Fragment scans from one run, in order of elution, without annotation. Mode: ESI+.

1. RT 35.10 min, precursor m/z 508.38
vs above 50% of base peak: [508.38 366.30 365.31 104.11]
s 20-50%: [508.42 506.42 502.74 502.64 488.30 485.95 477.34 450.51 449.25 449.22 439.28 435.20 410.87 397.23 394.14 389.95 382.84 367.10 353.62 339.30 334.88 331.21 327.13 304.90 242.92 231.14 230.08 184.09 167.98 142.93 137.05 100.78]

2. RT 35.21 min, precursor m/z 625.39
vs above 50% of base peak: [625.39]
s 20-50%: [625.49 625.46 625.18 623.46 622.70 616.26 604.54 553.76 525.25 522.90 496.84 494.78 480.26 467.21 461.81 424.90 386.09 340.37 321.28 307.05 195.17 186.10 184.09 184.07 171.08]
m 5-20%: [600.32 595.85 592.88 578.08 562.83 561.80 560.23 426.30 323.26 157.09]

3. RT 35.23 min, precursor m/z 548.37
vs above 50% of base peak: [548.37 546.34 184.07 104.11]
s 20-50%: [548.28 546.71 546.41 545.41 545.28 533.61 531.37 530.52 530.36 515.79 510.99 506.26 503.91 487.28 481.21 460.20 407.30 386.64 379.11 360.86 349.18 344.89 232.98 209.05 184.23 179.98 168.00 142.93 136.93 125.00 113.18 63.30]

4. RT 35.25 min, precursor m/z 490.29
vs above 50% of base peak: [490.29 447.25]
s 20-50%: [490.34 488.30 448.24]
m 5-20%: [489.92 468.79 448.30 447.59 445.26 440.27 436.83 430.37 429.29 429.24 428.27 426.24 400.84 365.30 363.31 361.84 328.82 328.04 327.29 320.97 195.02 194.99 184.07 164.04 163.12 146.20 146.03 146.00 106.35 105.07 97.03]

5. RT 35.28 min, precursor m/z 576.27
vs above 50% of base peak: [573.44]
s 20-50%: [576.43 576.39 576.28 574.42 573.83 573.33 572.67 545.21 528.28 528.23 513.23 513.19 512.30 512.27 510.32 508.31 508.28 468.84 463.22 451.23 451.20 449.23 415.77 409.86 358.61 301.22 286.67 217.06 214.16 183.14 167.97 142.09 123.12 111.85 97.04]

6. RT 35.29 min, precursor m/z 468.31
vs above 50% of base peak: [327.29]
s 20-50%: [468.31 328.29]
m 5-20%: [466.39 466.34 465.32 451.30 450.37 450.30 448.25 427.15 408.26 407.25 350.02 338.09 329.30 297.30 296.29 295.00 290.23 287.16 279.03 259.11 249.12 216.06 209.47 155.01 147.60 124.01 123.12 110.11 109.10 98.98 95.08 95.03 57.74]

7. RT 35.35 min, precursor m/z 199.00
vs above 50% of base peak: [174.97 160.97 156.97 148.98]
s 20-50%: [199.00 198.99 186.11 184.15 179.99 176.56 175.97 170.61 165.66 159.97 150.97 138.95 112.77 96.93 95.67 93.76 48.95]
m 5-20%: [194.33 158.97 152.26 150.39 141.19 51.41]

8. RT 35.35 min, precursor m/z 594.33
vs above 50% of base peak: [594.44 594.32 591.85 591.50 576.42 568.33 559.00 535.33 530.36 514.17 513.29 508.28 492.81 492.32 474.26 471.30 467.80 453.34 453.30 417.34 401.84 394.59 368.30 337.29 291.23 261.17 255.00 210.11 161.02 155.15 104.11]
s 20-50%: [477.27 374.34 354.30 162.95 109.11]

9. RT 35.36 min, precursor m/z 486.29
vs above 50% of base peak: [486.30 443.25]
s 20-50%: [483.51 469.39 466.29 447.25 444.26 443.33 429.23 400.63 327.29 195.00 107.08]
m 5-20%: [486.23 483.31 480.29 465.30 458.25 451.82 446.28 441.07 427.31 423.28 401.85 383.22 367.29 354.47 345.90 324.53 323.18 270.28 235.11 189.17 178.92 177.00 164.01]

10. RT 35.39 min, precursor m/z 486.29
vs above 50% of base peak: [486.30]
s 20-50%: [447.25 443.25 327.29]
m 5-20%: [484.60 484.47 483.80 483.23 481.21 470.26 467.21 465.28 463.21 463.14 446.28 443.31 429.23 376.83 344.85 307.72 307.08 300.89 274.64 267.14 234.00 215.07 204.99 199.15 177.01 174.30 164.01 145.99 137.12 135.11 135.00 120.97]

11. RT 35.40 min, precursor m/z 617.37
vs above 50% of base peak: [617.46 617.37 615.35 252.30]
s 20-50%: [615.50 615.31 602.51 600.75 596.26 596.07 584.33 572.85 555.78 552.23 550.29 549.34 515.29 513.27 505.70 488.16 482.79 464.30 462.32 459.35 438.28 433.82 425.37 405.81 402.23 371.18 212.09 199.09 112.04]
m 5-20%: [552.10 512.28 441.34]

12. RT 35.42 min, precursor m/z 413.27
vs above 50% of base peak: [413.27]
s 20-50%: [413.37 413.19 411.49 411.31 411.18 410.20 388.87 373.36 371.17 370.86 368.90 353.27 329.19 302.88 301.27 287.15 278.90 210.96 200.83 187.15 158.00]
m 5-20%: [359.37 321.22 313.21 278.29 197.06 82.69]

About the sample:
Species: Mus musculus
Acquired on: maXis
Material: intestine
Study: Autism MIA mouse model 20140808
Tags: proteomics
